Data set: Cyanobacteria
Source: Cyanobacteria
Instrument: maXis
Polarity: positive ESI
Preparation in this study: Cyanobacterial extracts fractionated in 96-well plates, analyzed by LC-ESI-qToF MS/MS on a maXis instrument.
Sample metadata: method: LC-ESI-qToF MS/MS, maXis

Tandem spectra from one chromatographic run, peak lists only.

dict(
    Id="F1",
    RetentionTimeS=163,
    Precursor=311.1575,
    data=[(311.1586, 999), (252.1983, 136), (309.1639, 124), (253.1956, 65), (270.0374, 53), (176.1088, 52), (170.1176, 52), (248.9738, 51), (231.0382, 50), (145.1157, 48), (230.1466, 47), (125.0224, 46), (309.2462, 46), (136.9738, 44)]
)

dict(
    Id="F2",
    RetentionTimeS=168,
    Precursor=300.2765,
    data=[(300.2770, 999), (140.1425, 176), (240.9817, 125), (266.1199, 125), (276.2005, 114), (162.9724, 112), (185.0542, 112), (265.1403, 108), (257.0876, 106), (219.1166, 104), (285.0890, 100), (173.0871, 98), (285.1462, 98), (121.0707, 97)]
)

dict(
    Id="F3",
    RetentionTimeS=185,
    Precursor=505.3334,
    data=[(505.3329, 999), (243.1078, 124), (184.1592, 117), (281.1074, 115), (312.1244, 111), (401.1554, 106), (489.2406, 102), (399.1887, 100), (495.2342, 99), (170.1201, 95), (193.1190, 95), (457.0934, 93), (499.0950, 93), (300.1460, 91)]
)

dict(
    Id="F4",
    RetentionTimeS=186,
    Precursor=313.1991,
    data=[(313.1997, 999), (311.1598, 143), (311.1843, 84), (311.1210, 82), (311.2256, 81), (270.1124, 79), (158.1149, 74), (152.0735, 73), (277.1808, 70), (210.1686, 65), (135.0868, 60), (214.1084, 60), (179.9622, 59), (236.1251, 59)]
)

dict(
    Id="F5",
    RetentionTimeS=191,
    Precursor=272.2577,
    data=[(272.2575, 999), (116.0697, 182), (240.2276, 126), (199.0881, 87), (228.1267, 78), (256.1122, 78), (212.1031, 75), (241.0996, 74), (175.0724, 72), (211.0060, 72), (200.1096, 71), (265.1339, 71), (216.1542, 69), (253.1617, 69)]
)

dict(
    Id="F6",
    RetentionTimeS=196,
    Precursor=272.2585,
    data=[(272.2591, 999), (116.0719, 70), (257.2386, 69), (217.1267, 61), (155.1592, 53), (229.2237, 50), (181.0182, 49), (133.1037, 47), (190.0766, 47), (257.2632, 47), (145.1038, 46), (185.1383, 46), (121.1167, 44), (183.0740, 42)]
)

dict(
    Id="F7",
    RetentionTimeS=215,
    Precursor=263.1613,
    data=[(263.1614, 999), (261.1316, 304), (184.0863, 70), (213.1856, 67), (151.0417, 64), (247.1368, 62), (148.0457, 61), (144.9973, 57), (218.1131, 56), (132.9645, 54), (207.0724, 54), (261.2041, 54), (164.1485, 51), (261.0919, 50)]
)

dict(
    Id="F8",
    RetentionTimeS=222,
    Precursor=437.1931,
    data=[(437.1946, 999), (211.0711, 129), (435.2470, 116), (279.0887, 79), (197.1277, 74), (434.2865, 72), (374.2563, 65), (333.1598, 63), (213.1301, 62), (252.9651, 61), (266.1359, 60), (203.1047, 58), (212.0680, 58), (435.2950, 57)]
)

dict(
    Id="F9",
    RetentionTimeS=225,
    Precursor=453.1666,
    data=[(453.1691, 999), (451.1004, 500), (193.0831, 168), (297.1826, 119), (157.1163, 98), (321.1409, 94), (161.1155, 93), (163.0996, 93), (209.1050, 93), (159.0381, 91), (360.1577, 89), (239.0598, 86), (243.1762, 86), (383.1687, 86)]
)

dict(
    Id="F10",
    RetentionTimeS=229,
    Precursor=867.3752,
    data=[(453.1678, 999), (454.1704, 216), (437.1924, 190), (455.1657, 110), (438.1897, 93), (455.3215, 82), (245.0516, 73), (360.9404, 69), (237.1652, 68), (662.9469, 68), (410.1753, 65), (421.0122, 65), (580.9649, 65), (673.3593, 65)]
)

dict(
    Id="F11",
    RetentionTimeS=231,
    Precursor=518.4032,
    data=[(518.4054, 999), (484.3974, 589), (500.3957, 495), (416.2996, 264), (501.4005, 223), (417.3034, 212), (386.2919, 205), (502.3979, 163), (515.2667, 124), (404.3114, 118), (332.9388, 116), (332.2419, 105), (167.0041, 102), (420.1956, 98)]
)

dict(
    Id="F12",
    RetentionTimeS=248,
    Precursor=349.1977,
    data=[(349.1960, 999), (347.1833, 108), (199.1249, 97), (233.9327, 94), (191.0802, 92), (133.1227, 85), (215.9430, 84), (295.9433, 84), (160.1390, 81), (247.1145, 79), (113.0610, 76), (317.2183, 74), (127.0758, 72), (245.1505, 72)]
)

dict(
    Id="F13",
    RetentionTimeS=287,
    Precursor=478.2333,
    data=[(478.2321, 999), (309.2060, 74), (199.1506, 40), (229.0881, 37), (316.6805, 37), (318.6669, 36), (462.2996, 36), (207.0953, 34), (312.0859, 34), (314.1214, 33), (436.6811, 33), (162.0770, 31), (235.1250, 31), (211.0694, 31)]
)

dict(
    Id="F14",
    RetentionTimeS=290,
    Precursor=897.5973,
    data=[(211.0636, 999), (307.1605, 941), (611.3820, 839), (325.1692, 588), (229.0734, 426), (383.1725, 390), (343.1743, 350), (612.3931, 344), (308.1616, 335), (479.2628, 297), (331.1859, 295), (326.1708, 218), (212.0701, 185), (480.2740, 169)]
)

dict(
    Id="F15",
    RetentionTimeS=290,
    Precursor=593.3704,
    data=[(309.2039, 999), (207.0999, 217), (310.2070, 171), (307.1582, 41), (149.0940, 38), (211.0640, 36), (291.1948, 34), (208.1030, 25), (311.2125, 25), (325.1675, 25), (593.3717, 24), (155.1081, 16), (383.1728, 14), (243.0912, 13)]
)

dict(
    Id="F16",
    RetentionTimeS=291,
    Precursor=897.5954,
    data=[(211.0657, 999), (325.1679, 872), (611.3842, 838), (307.1581, 664), (229.0759, 460), (479.2704, 458), (308.1601, 339), (575.3520, 325), (343.1758, 297), (217.0758, 228), (612.3823, 228), (480.2667, 202), (501.2477, 198), (395.1830, 186)]
)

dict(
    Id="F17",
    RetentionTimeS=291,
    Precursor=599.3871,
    data=[(309.2063, 999), (310.2090, 738), (291.1906, 597), (313.1766, 550), (207.1021, 304), (311.2066, 228), (149.0933, 210), (333.2028, 185), (315.1883, 180), (314.1777, 152), (292.1941, 143), (334.2184, 137), (208.1053, 131), (331.1810, 107)]
)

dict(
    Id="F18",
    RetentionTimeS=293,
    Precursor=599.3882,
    data=[(309.1996, 999), (313.1736, 425), (207.0973, 381), (310.2039, 340), (291.1942, 315), (292.1942, 270), (333.2036, 146), (314.1780, 128), (315.1876, 97), (365.1874, 92), (413.1146, 92), (486.2682, 90), (208.0978, 88), (357.2027, 88)]
)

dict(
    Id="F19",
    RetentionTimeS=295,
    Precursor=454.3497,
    data=[(454.3480, 999), (367.2848, 404), (424.2266, 253), (218.0580, 197), (351.2859, 158), (425.2278, 133), (365.1485, 124), (452.4933, 118), (225.1562, 112), (424.3470, 112), (185.0112, 104), (147.0451, 100), (291.1873, 100), (115.0872, 97)]
)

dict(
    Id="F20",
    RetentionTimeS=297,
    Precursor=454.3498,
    data=[(454.3494, 999), (367.2752, 420), (353.8935, 138), (394.1675, 130), (187.0637, 118), (425.2226, 113), (326.1734, 109), (229.0706, 101), (438.7474, 97), (171.0382, 93), (185.0169, 93), (371.1800, 93), (451.2077, 93), (137.1326, 91)]
)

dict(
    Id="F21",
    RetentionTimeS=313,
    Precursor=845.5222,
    data=[(845.5178, 999), (206.7773, 162), (841.5555, 147), (226.9474, 132), (843.5663, 127), (383.1956, 125), (568.4727, 125), (714.3340, 125), (362.1620, 116), (734.5502, 116), (752.7369, 116), (791.8485, 112), (171.0767, 110), (189.1594, 110)]
)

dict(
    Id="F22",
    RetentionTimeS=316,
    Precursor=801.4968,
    data=[(801.4962, 999), (226.9504, 106), (755.0691, 96), (798.5341, 76), (712.2650, 73), (338.9164, 67), (166.0892, 66), (212.2388, 62), (357.2100, 60), (745.3713, 59), (481.1135, 57), (426.2375, 56), (735.3043, 56), (623.9342, 55)]
)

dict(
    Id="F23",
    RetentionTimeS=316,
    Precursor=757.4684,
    data=[(757.4685, 999), (754.5266, 103), (336.2469, 62), (574.4235, 62), (135.1210, 55), (512.0173, 55), (663.0827, 55), (575.3015, 53), (315.1867, 52), (551.1385, 52), (573.1125, 51), (177.0260, 50), (377.1646, 50), (698.8848, 50)]
)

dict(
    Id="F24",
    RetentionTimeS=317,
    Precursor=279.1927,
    data=[(279.1926, 999), (277.1785, 143), (277.2142, 94), (123.1200, 45), (227.1127, 42), (269.1114, 41), (255.2522, 39), (197.1386, 38), (133.1020, 38), (259.2167, 38), (263.2021, 38), (141.1817, 36), (195.0818, 36), (195.1395, 36)]
)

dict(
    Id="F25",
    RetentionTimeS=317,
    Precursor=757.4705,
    data=[(757.4694, 999), (309.3767, 64), (377.1685, 62), (316.1062, 60), (599.5493, 59), (153.9637, 55), (660.2057, 54), (358.1465, 51), (433.1562, 50), (383.2107, 48), (423.2188, 48), (595.1568, 48), (666.5416, 47), (695.0126, 46)]
)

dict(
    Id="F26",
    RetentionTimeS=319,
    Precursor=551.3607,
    data=[(279.1931, 999), (293.2073, 358), (280.1967, 205), (551.3624, 160), (295.1565, 153), (263.1308, 136), (313.1678, 105), (294.2123, 87), (264.1312, 70), (281.1405, 49), (281.2000, 46), (296.1572, 46), (283.1668, 44), (537.3715, 42)]
)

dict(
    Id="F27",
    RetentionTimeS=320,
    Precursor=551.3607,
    data=[(279.1939, 999), (293.2092, 266), (280.1953, 246), (551.3600, 210), (263.1323, 172), (294.2120, 137), (295.1598, 73), (313.1686, 57), (281.1388, 50), (295.2149, 43), (265.1477, 39), (296.1580, 32), (281.1946, 31), (412.4637, 27)]
)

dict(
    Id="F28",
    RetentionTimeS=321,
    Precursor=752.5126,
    data=[(752.5131, 999), (233.1914, 238), (277.2188, 208), (132.1055, 157), (165.0909, 157), (177.1299, 154), (164.1767, 151), (293.2097, 145), (234.1861, 142), (475.1574, 142), (707.3627, 139), (216.0870, 136), (287.0957, 136), (228.1403, 133)]
)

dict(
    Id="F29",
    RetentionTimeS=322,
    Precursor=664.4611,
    data=[(664.4672, 999), (277.2147, 338), (233.1937, 248), (647.4307, 236), (372.2270, 184), (535.3121, 152), (573.3433, 148), (393.2224, 138), (119.0840, 122), (234.1991, 122), (395.2647, 112), (150.1066, 108), (167.1019, 108), (376.2736, 104)]
)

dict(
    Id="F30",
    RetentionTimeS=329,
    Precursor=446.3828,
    data=[(446.3835, 999), (315.1768, 268), (316.1763, 194), (243.9403, 165), (337.1599, 159), (427.3017, 153), (370.9069, 118), (136.0367, 116), (381.0868, 106), (192.1247, 104), (251.1012, 104), (111.0421, 102), (121.0638, 102), (171.0599, 100)]
)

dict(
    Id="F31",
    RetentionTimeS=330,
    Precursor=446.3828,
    data=[(446.3819, 999), (315.1795, 173), (316.1920, 154), (428.3059, 134), (401.7177, 122), (427.3103, 122), (202.0879, 115), (177.1171, 114), (199.1028, 103), (300.2184, 103), (147.0842, 95), (324.1724, 92), (123.0430, 90), (133.1045, 90)]
)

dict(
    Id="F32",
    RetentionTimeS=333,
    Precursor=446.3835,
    data=[(446.3846, 999), (144.1033, 73), (315.1845, 48), (337.1562, 46), (427.3042, 43), (428.3157, 30), (215.0938, 29), (273.1921, 26), (231.1046, 21), (296.1116, 21), (316.1988, 21), (377.1808, 21), (213.1652, 20), (434.8569, 20)]
)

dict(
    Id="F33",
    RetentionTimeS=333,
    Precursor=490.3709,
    data=[(490.3714, 999), (104.1080, 321), (471.3394, 193), (151.0026, 139), (277.2131, 134), (177.1250, 131), (353.0842, 129), (375.2044, 129), (155.0699, 124), (261.0790, 124), (264.1301, 124), (393.7121, 124), (460.2732, 124), (133.0907, 121)]
)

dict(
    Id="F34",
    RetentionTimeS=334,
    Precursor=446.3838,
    data=[(446.3842, 999), (144.1011, 28), (315.1819, 18), (162.1088, 17), (403.3989, 16), (389.8556, 15), (371.1752, 15), (427.3114, 15), (366.8702, 14), (389.1721, 14), (391.1692, 13), (133.1000, 13), (384.2173, 13), (444.3325, 13)]
)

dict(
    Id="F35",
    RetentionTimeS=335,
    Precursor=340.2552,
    data=[(340.2558, 999), (294.1355, 352), (338.1153, 352), (171.1133, 339), (323.2629, 327), (305.2417, 321), (134.9987, 308), (145.0462, 308), (279.2686, 296), (253.1489, 290), (147.1173, 284), (95.0907, 271), (121.1013, 271), (270.1447, 271)]
)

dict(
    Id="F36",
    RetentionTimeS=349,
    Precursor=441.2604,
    data=[(231.1014, 999), (245.1116, 337), (441.2596, 333), (205.0825, 189), (232.0998, 175), (110.0323, 150), (246.1173, 137), (199.0747, 134), (216.1458, 107), (158.0807, 102), (439.1979, 102), (371.1674, 99), (379.1974, 99), (199.1562, 94)]
)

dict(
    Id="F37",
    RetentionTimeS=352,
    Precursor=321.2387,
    data=[(321.2408, 999), (301.2193, 366), (187.1107, 191), (283.2054, 174), (128.0587, 164), (319.2263, 164), (143.0863, 159), (131.0870, 139), (185.1294, 134), (105.0687, 122), (151.1067, 113), (141.1253, 108), (253.0539, 105), (273.0507, 102)]
)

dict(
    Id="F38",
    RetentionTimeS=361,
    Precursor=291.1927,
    data=[(291.1927, 999), (160.1344, 151), (273.2189, 97), (289.1680, 70), (289.2575, 62), (146.1389, 56), (149.0266, 56), (144.1023, 54), (289.3052, 53), (289.1300, 50), (269.0500, 48), (161.1433, 47), (187.1476, 47), (232.1164, 46)]
)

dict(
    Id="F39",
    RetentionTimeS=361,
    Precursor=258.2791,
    data=[(258.2806, 999), (256.3005, 534), (256.2601, 155), (189.1661, 114), (206.9493, 88), (215.0437, 85), (123.1142, 74), (219.0607, 70), (242.1160, 70), (215.0991, 69), (125.1315, 65), (213.1566, 65), (123.9787, 63), (167.0838, 63)]
)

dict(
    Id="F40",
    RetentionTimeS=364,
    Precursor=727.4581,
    data=[(727.4646, 999), (309.1976, 135), (317.2266, 104), (133.0887, 102), (710.4368, 100), (375.1705, 96), (327.9934, 94), (725.4501, 92), (299.1199, 90), (380.1560, 88), (251.1395, 86), (333.1680, 86), (367.1264, 86), (339.1560, 85)]
)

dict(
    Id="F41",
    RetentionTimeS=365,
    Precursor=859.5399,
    data=[(859.5392, 999), (383.9798, 102), (729.5114, 96), (857.4727, 94), (493.2703, 89), (463.1819, 85), (522.3113, 85), (365.1990, 84), (377.1349, 82), (649.7155, 82), (174.1231, 79), (371.1602, 79), (173.1318, 73), (315.2020, 73)]
)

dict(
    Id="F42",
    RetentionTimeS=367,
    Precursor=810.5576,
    data=[(810.5526, 999), (291.2280, 344), (248.2132, 215), (283.1002, 213), (247.2056, 193), (401.2278, 187), (730.1244, 179), (749.4385, 179), (569.3425, 160), (453.3191, 154), (166.0975, 151), (147.0889, 148), (235.0306, 148), (420.3094, 143)]
)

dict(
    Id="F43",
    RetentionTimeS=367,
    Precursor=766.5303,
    data=[(766.5352, 999), (247.2072, 838), (749.3568, 596), (221.1840, 585), (451.3128, 545), (289.1734, 515), (425.2493, 515), (365.2523, 504), (405.3057, 504), (292.2343, 494), (585.3480, 484), (285.9470, 474), (331.1510, 474), (375.2512, 474)]
)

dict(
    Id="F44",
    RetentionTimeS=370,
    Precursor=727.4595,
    data=[(727.4578, 999), (724.5155, 37), (712.7495, 35), (419.1754, 25), (518.6006, 25), (133.0860, 23), (416.3401, 21), (713.5414, 21), (121.9547, 21), (231.1196, 21), (243.0642, 21), (410.7186, 21), (382.0353, 20), (724.4158, 20)]
)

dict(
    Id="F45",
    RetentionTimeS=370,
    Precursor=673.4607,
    data=[(359.2151, 999), (337.2325, 301), (191.0674, 292), (360.2157, 249), (341.2052, 160), (257.1082, 117), (361.2342, 92), (343.2267, 90), (670.3303, 83), (245.1114, 75), (173.0571, 68), (235.1268, 68), (362.2412, 68), (671.3290, 55)]
)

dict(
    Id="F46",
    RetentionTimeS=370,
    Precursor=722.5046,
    data=[(722.5013, 999), (719.4772, 452), (133.0856, 333), (247.2034, 289), (720.4342, 269), (147.0801, 258), (407.2169, 214), (411.2576, 214), (372.2069, 211), (122.0668, 197), (406.2565, 187), (720.5028, 184), (385.2280, 177), (672.8309, 177)]
)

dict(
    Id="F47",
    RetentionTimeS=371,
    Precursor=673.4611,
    data=[(359.2175, 999), (360.2213, 250), (257.1121, 221), (337.2350, 183), (191.0688, 174), (235.1315, 145), (670.3336, 123), (361.2306, 115), (236.1338, 68), (671.3292, 67), (357.1814, 57), (341.2022, 56), (335.1841, 54), (661.4626, 53)]
)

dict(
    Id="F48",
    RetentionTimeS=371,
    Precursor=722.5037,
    data=[(722.5026, 999), (719.4972, 283), (705.4680, 231), (720.4994, 201), (291.2307, 149), (245.1199, 130), (147.0836, 128), (247.1448, 126), (303.1812, 126), (331.1689, 126), (409.0793, 123), (620.2676, 121), (386.2293, 119), (165.0832, 117)]
)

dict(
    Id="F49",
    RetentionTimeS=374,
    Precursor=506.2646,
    data=[(506.2643, 999), (192.1026, 95), (164.1075, 68), (166.0914, 50), (210.1137, 36), (150.0919, 35), (448.3050, 31), (434.2298, 30), (239.1336, 27), (155.0732, 25), (188.0745, 25), (148.0773, 25), (151.0964, 25), (335.2122, 23)]
)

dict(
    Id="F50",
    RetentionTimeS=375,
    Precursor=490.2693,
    data=[(490.2679, 999), (335.1927, 148), (257.1100, 139), (239.1021, 128), (455.2545, 115), (350.3000, 106), (429.1939, 104), (221.0002, 99), (302.0593, 97), (487.2826, 97), (236.1423, 95), (304.2529, 90), (456.2812, 90), (235.1219, 88)]
)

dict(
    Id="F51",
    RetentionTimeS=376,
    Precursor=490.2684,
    data=[(490.2685, 999), (426.3096, 58), (456.2637, 57), (327.2036, 53), (335.1883, 47), (331.2589, 39), (145.0627, 38), (488.3088, 35), (257.0998, 34), (301.0947, 34), (348.3170, 34), (454.2998, 34), (229.1932, 33), (261.1367, 33)]
)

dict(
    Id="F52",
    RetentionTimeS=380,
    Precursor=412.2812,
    data=[(337.2372, 999), (412.2818, 376), (269.1756, 157), (353.2042, 155), (286.1775, 151), (185.0849, 130), (271.1497, 121), (395.2776, 121), (198.0879, 117), (123.0496, 111), (263.1252, 110), (270.1840, 108), (270.1054, 106), (109.0304, 100)]
)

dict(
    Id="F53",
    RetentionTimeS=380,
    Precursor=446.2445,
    data=[(446.2434, 999), (444.2801, 62), (247.1619, 45), (197.1139, 41), (297.0920, 41), (397.1951, 41), (443.2742, 39), (237.1158, 37), (444.3858, 36), (234.1097, 35), (375.2392, 35), (181.0235, 34), (323.2021, 34), (214.0845, 33)]
)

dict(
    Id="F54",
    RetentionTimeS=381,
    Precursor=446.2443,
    data=[(446.2427, 999), (167.1557, 25), (283.2036, 22), (207.0924, 21), (199.0691, 21), (301.1813, 21), (277.1075, 20), (365.1453, 20), (403.2590, 20), (444.2813, 20), (133.0655, 19), (335.1805, 19), (290.1791, 18), (395.2380, 18)]
)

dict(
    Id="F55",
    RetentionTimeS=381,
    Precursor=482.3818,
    data=[(482.3822, 999), (395.3120, 467), (396.3186, 99), (447.0689, 95), (379.3152, 88), (380.3256, 71), (359.2069, 69), (165.1240, 64), (217.0386, 46), (335.1829, 46), (479.2916, 46), (134.1099, 44), (155.1095, 42), (173.0766, 42)]
)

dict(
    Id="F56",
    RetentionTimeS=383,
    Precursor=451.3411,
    data=[(448.2425, 999), (449.2457, 855), (451.3430, 629), (433.3300, 518), (434.3367, 222), (415.3260, 219), (183.1375, 209), (435.3403, 142), (95.0849, 140), (263.2396, 136), (161.1356, 128), (294.2207, 123), (387.3300, 123), (188.1044, 115)]
)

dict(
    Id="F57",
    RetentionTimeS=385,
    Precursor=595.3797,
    data=[(595.3778, 999), (279.2288, 185), (297.2431, 177), (593.4703, 165), (183.1396, 125), (298.2489, 125), (137.1384, 93), (261.2193, 92), (184.1437, 78), (230.1191, 78), (593.2895, 74), (137.1040, 73), (181.1303, 72), (193.1630, 68)]
)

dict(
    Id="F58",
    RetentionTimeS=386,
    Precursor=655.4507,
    data=[(337.2348, 999), (207.0987, 942), (338.2387, 693), (341.2069, 557), (208.1016, 251), (319.2234, 150), (359.2161, 150), (339.2408, 141), (342.2099, 130), (343.2104, 100), (229.0825, 77), (209.1022, 73), (363.2461, 69), (355.2037, 56)]
)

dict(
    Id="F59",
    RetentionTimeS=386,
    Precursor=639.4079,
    data=[(639.4068, 999), (341.2040, 469), (337.2344, 261), (637.2598, 189), (207.0970, 148), (319.2240, 143), (320.2307, 138), (323.2512, 115), (353.1964, 102), (238.1740, 80), (155.1019, 76), (342.2050, 76), (631.9395, 68), (279.2449, 66)]
)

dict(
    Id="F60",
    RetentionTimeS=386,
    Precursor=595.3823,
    data=[(595.3801, 999), (183.1379, 194), (141.1269, 190), (297.2404, 188), (279.2327, 163), (593.4794, 135), (251.2375, 126), (252.2406, 95), (315.2542, 92), (319.2226, 87), (90.9941, 79), (171.0714, 76), (181.1250, 76), (243.2162, 72)]
)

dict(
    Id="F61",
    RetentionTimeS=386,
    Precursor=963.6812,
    data=[(335.1886, 999), (353.1980, 853), (649.4343, 752), (341.2051, 422), (336.1940, 286), (507.2984, 286), (650.4413, 272), (655.4515, 218), (371.2032, 183), (649.5212, 183), (631.4196, 175), (359.2098, 144), (653.4031, 128), (367.1993, 120)]
)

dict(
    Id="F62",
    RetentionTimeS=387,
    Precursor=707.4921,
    data=[(707.4931, 999), (310.1740, 208), (616.0412, 112), (213.0983, 88), (412.2719, 86), (319.2265, 85), (410.2136, 85), (371.1750, 83), (184.0754, 81), (588.4424, 81), (341.2142, 80), (206.1168, 76), (639.3815, 76), (271.1530, 75)]
)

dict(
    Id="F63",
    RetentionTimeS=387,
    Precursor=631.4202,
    data=[(319.2255, 999), (320.2297, 346), (419.2846, 155), (337.2399, 151), (274.1831, 149), (631.4162, 149), (335.1949, 136), (349.1794, 123), (372.2955, 106), (409.1674, 104), (341.1975, 102), (432.2957, 100), (196.0813, 98), (286.3134, 98)]
)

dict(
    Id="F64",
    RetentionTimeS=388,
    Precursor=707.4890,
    data=[(707.4889, 999), (554.3172, 107), (356.9394, 105), (226.1515, 100), (406.8722, 100), (533.4086, 94), (310.1764, 92), (549.8326, 92), (298.2493, 85), (496.3734, 85), (192.1330, 83), (241.1600, 83), (320.2264, 83), (485.2754, 83)]
)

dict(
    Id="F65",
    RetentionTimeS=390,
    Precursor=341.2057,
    data=[(341.2061, 999), (338.3013, 189), (339.2575, 151), (325.2213, 134), (255.1032, 102), (339.3080, 97), (275.1859, 90), (143.0326, 88), (211.1514, 88), (285.1091, 88), (289.1865, 88), (292.9010, 88), (339.1949, 87), (131.0870, 82)]
)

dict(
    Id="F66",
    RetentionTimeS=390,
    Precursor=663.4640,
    data=[(663.4663, 999), (661.4553, 109), (261.0630, 81), (341.2073, 79), (300.0046, 78), (629.3112, 75), (341.7111, 72), (641.2651, 72), (661.3325, 71), (571.3760, 69), (373.1755, 66), (401.2311, 66), (412.2733, 66), (121.0641, 63)]
)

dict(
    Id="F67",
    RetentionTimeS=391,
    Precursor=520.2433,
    data=[(520.2445, 999), (517.3910, 114), (367.2203, 105), (178.9857, 103), (179.1082, 102), (518.3848, 98), (485.2963, 96), (225.1256, 95), (133.0860, 89), (303.1874, 89), (187.0547, 88), (493.3175, 88), (406.7429, 82), (492.2218, 81)]
)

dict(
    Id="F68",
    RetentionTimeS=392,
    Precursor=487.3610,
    data=[(487.3574, 999), (485.2751, 158), (359.2084, 111), (265.1499, 108), (213.2200, 103), (235.1123, 98), (247.2084, 95), (465.1530, 95), (283.1562, 92), (453.2991, 86), (270.3176, 84), (471.2941, 83), (212.9063, 81), (214.2239, 80)]
)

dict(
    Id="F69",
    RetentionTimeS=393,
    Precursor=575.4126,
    data=[(575.4121, 999), (270.3194, 165), (271.1630, 162), (197.0576, 92), (383.2417, 91), (317.2643, 89), (267.1755, 84), (391.7471, 82), (572.4757, 82), (211.0661, 81), (572.7552, 81), (231.1163, 79), (276.1899, 77), (351.1646, 77)]
)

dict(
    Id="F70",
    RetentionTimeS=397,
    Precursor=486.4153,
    data=[(486.4149, 999), (236.1494, 25), (428.2826, 21), (103.0465, 18), (330.2201, 17), (324.1448, 17), (339.2833, 16), (430.2826, 16), (453.8097, 16), (313.1446, 16), (343.1398, 15), (484.2679, 15), (281.0571, 15), (454.8024, 15)]
)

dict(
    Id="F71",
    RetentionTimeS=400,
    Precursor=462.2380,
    data=[(462.2382, 999), (460.3991, 99), (177.1114, 52), (375.2160, 52), (460.2514, 50), (327.1570, 44), (337.1565, 41), (393.2029, 41), (460.2832, 36), (452.2767, 33), (445.1896, 32), (389.2270, 32), (451.2910, 32), (111.1164, 31)]
)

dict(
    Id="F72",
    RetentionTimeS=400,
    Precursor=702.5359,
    data=[(702.5400, 999), (686.5035, 775), (503.2922, 476), (231.1319, 415), (150.0600, 367), (177.1200, 367), (198.1099, 340), (387.3210, 340), (104.1100, 333), (338.2580, 333), (239.0782, 326), (377.2002, 326), (663.3661, 326), (297.1606, 320)]
)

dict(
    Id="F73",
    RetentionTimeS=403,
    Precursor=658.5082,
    data=[(658.5123, 999), (424.8145, 280), (656.3630, 275), (270.3185, 235), (363.1861, 235), (610.7828, 235), (468.0392, 231), (527.3452, 218), (409.1561, 213), (192.1304, 209), (133.0864, 204), (432.6856, 204), (265.2477, 200), (361.0804, 200)]
)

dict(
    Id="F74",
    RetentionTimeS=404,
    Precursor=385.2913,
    data=[(385.2922, 999), (258.1603, 256), (383.2166, 134), (369.2363, 132), (299.1590, 124), (105.0709, 90), (187.0499, 90), (160.0766, 87), (233.0759, 83), (177.1035, 82), (217.1234, 78), (283.1170, 78), (173.0560, 75), (271.0815, 72)]
)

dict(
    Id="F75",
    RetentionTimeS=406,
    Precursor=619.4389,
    data=[(619.4382, 999), (305.2036, 45), (335.2191, 34), (617.4319, 33), (496.2846, 30), (616.4916, 30), (292.1726, 28), (306.2018, 28), (237.1434, 24), (239.0936, 24), (397.9371, 24), (454.7307, 24), (421.8083, 23), (460.2904, 23)]
)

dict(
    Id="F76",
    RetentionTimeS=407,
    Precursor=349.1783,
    data=[(349.1799, 999), (235.1305, 126), (347.2186, 81), (261.1480, 54), (220.1444, 45), (301.1735, 43), (270.3174, 32), (347.1760, 32), (194.1326, 21), (274.1448, 20), (346.7033, 20), (223.1286, 20), (309.2063, 20), (198.1922, 19)]
)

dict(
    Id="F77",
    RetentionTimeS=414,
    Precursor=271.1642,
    data=[(271.1637, 999), (195.1712, 202), (223.1781, 166), (181.1547, 147), (192.1854, 147), (187.0496, 116), (109.0928, 112), (269.2154, 109), (135.1167, 97), (215.0991, 92), (127.0803, 90), (169.0188, 88), (96.9630, 86), (107.0858, 85)]
)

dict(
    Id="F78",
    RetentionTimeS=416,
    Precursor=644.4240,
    data=[(644.4243, 999), (419.2871, 401), (420.2911, 115), (475.3137, 115), (431.3270, 92), (346.2439, 65), (626.4092, 39), (432.3301, 38), (408.3016, 36), (421.2884, 36), (202.1356, 34), (222.9509, 34), (317.2218, 34), (627.4241, 34)]
)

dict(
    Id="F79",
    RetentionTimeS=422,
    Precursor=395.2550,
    data=[(395.2563, 999), (393.2081, 212), (321.2397, 120), (159.1158, 118), (341.1409, 98), (253.1582, 94), (156.9840, 92), (195.1267, 92), (197.0842, 92), (379.3366, 92), (392.3136, 88), (149.0912, 86), (291.1629, 84), (381.1685, 82)]
)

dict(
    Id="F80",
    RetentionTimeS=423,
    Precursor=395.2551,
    data=[(395.2553, 999), (393.2078, 45), (202.1413, 35), (377.3264, 35), (393.2539, 35), (294.1758, 30), (244.1512, 27), (368.9844, 26), (378.3242, 24), (133.0836, 24), (218.0392, 21), (393.3087, 21), (244.1138, 20), (373.6632, 20)]
)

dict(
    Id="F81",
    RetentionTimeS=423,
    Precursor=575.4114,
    data=[(575.4092, 999), (247.2020, 72), (235.0908, 49), (491.2009, 42), (506.3230, 41), (163.1476, 39), (357.2018, 39), (397.3053, 39), (105.0685, 38), (219.2016, 37), (344.2205, 37), (465.2688, 37), (447.3667, 36), (521.3503, 36)]
)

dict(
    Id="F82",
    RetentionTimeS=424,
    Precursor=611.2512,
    data=[(611.2476, 999), (533.2141, 317), (593.2451, 317), (534.2155, 243), (173.0833, 230), (505.2243, 205), (609.4003, 199), (551.2240, 188), (450.2380, 179), (241.0698, 168), (489.2237, 157), (501.1839, 155), (311.2542, 146), (159.0980, 138)]
)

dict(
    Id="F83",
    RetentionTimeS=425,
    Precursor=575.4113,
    data=[(575.4111, 999), (572.5032, 116), (137.0457, 108), (508.2283, 108), (359.2058, 102), (518.1970, 102), (502.1178, 99), (291.1941, 97), (190.1212, 95), (412.3333, 95), (532.3645, 95), (466.1838, 91), (514.2448, 89), (277.1071, 85)]
)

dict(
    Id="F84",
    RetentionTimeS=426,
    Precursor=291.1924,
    data=[(291.1938, 999), (160.1328, 148), (149.0221, 104), (289.1291, 81), (273.2159, 71), (159.1130, 67), (220.9346, 64), (230.0403, 57), (145.1034, 56), (179.1481, 52), (103.0949, 51), (109.1008, 49), (233.1874, 49), (249.1395, 49)]
)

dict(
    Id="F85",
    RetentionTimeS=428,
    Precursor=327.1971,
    data=[(327.1975, 999), (286.3117, 149), (308.7605, 105), (325.2077, 97), (191.1266, 83), (238.1919, 75), (259.0889, 75), (266.0995, 70), (109.1033, 69), (308.2641, 69), (159.0827, 67), (141.0657, 65), (308.2397, 65), (131.0866, 63)]
)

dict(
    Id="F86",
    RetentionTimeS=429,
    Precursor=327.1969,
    data=[(327.1946, 999), (261.1909, 92), (242.1926, 75), (155.0868, 72), (308.7484, 72), (121.0659, 71), (219.1041, 69), (201.1604, 68), (295.0432, 68), (257.0485, 66), (311.1924, 65), (268.1261, 63), (213.1268, 62), (237.1641, 62)]
)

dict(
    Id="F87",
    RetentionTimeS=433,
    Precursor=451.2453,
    data=[(451.2439, 999), (449.2095, 87), (424.2853, 71), (346.0259, 70), (199.1283, 68), (376.2619, 68), (405.8294, 61), (161.0348, 58), (399.7819, 58), (161.0601, 56), (221.1454, 56), (449.4078, 55), (147.0523, 54), (411.1511, 53)]
)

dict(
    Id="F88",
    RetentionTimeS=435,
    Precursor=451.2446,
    data=[(451.2440, 999), (173.1369, 54), (267.1436, 52), (393.2174, 52), (205.1950, 51), (280.1472, 48), (430.7662, 48), (166.0998, 47), (322.2152, 43), (389.1917, 43), (181.0663, 42), (364.7765, 42), (389.2663, 42), (121.0991, 41)]
)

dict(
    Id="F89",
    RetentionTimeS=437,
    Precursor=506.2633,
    data=[(506.2680, 999), (192.1001, 191), (448.2805, 92), (164.0640, 88), (499.7700, 82), (128.1592, 76), (270.1375, 76), (180.0950, 74), (504.3816, 73), (325.1219, 69), (174.0910, 68), (193.1020, 68), (293.2071, 68), (338.2023, 68)]
)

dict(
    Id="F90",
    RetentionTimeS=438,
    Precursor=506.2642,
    data=[(506.2626, 999), (164.1071, 163), (192.1022, 160), (165.1084, 148), (166.0861, 91), (426.2624, 80), (105.0695, 79), (171.0687, 71), (447.2734, 68), (163.1019, 67), (320.1958, 64), (328.1364, 62), (496.2038, 62), (197.0856, 61)]
)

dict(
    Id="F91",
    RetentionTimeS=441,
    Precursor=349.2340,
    data=[(221.1154, 999), (347.2572, 373), (309.2418, 218), (210.1876, 189), (261.1438, 157), (212.2027, 139), (209.1193, 130), (331.2184, 128), (335.3013, 123), (310.2373, 107), (207.1019, 105), (187.1502, 102), (192.0987, 102), (123.0186, 100)]
)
